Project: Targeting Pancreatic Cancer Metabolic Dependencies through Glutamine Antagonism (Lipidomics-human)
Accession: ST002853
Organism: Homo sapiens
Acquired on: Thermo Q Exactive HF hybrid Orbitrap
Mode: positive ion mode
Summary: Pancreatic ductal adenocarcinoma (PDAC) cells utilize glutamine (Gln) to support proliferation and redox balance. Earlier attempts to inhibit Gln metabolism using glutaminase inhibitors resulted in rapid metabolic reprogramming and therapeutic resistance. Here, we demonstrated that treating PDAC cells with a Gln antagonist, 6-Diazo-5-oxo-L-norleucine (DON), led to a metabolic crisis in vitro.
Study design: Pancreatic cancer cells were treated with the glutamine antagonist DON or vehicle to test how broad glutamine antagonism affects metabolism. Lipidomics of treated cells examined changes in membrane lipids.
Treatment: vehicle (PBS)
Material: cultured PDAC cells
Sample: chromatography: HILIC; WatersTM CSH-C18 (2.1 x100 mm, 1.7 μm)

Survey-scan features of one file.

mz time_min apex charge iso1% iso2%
77.742 16.35 2.1e4 - - -
121.468 16.44 2.6e4 - - -
77.743 16.44 2.3e4 - - -
121.513 16.49 2.8e4 - - -
198.009 16.49 2.3e4 - - -
77.766 16.54 2.1e4 - - -
121.469 16.60 2.3e4 - - -
77.766 16.60 2.2e4 - - -
73.077 16.65 4.1e4 - - -
121.513 16.65 2.6e4 - - -
212.986 16.77 1.2e5 - - -
138.988 16.77 3.3e4 - - -
76.076 16.77 2.3e4 - - -
120.973 16.77 2.1e4 - - -
121.471 16.77 2.0e4 - - -
185.129 16.81 9.8e4 2 16 -
369.249 16.81 6.0e4 1 18 -
203.007 16.81 2.3e4 - - -
77.744 16.81 2.1e4 - - -
101.985 16.84 5.6e4 - - -
97.974 16.84 3.5e4 - - -
123.016 16.84 2.9e4 - - -
77.767 16.84 2.2e4 - - -
121.470 16.86 2.4e4 - - -
179.128 16.90 4.7e4 - - -
121.515 16.93 2.5e4 - - -
151.097 16.93 2.4e4 - - -
162.009 16.93 2.2e4 - - -
168.069 16.93 2.0e4 - - -
357.249 16.95 3.2e4 1 22 -
138.989 16.97 3.5e4 - - -
121.472 17.02 2.3e4 - - -
77.744 17.07 2.1e4 - - -
152.092 17.09 3.0e4 - - -
139.048 17.11 3.5e4 - - -
98.009 17.11 3.5e4 - - -
121.516 17.11 2.6e4 - - -
276.071 17.11 2.3e4 - - -
304.066 17.14 5.9e4 1 16 -
344.058 17.14 5.0e4 - - -
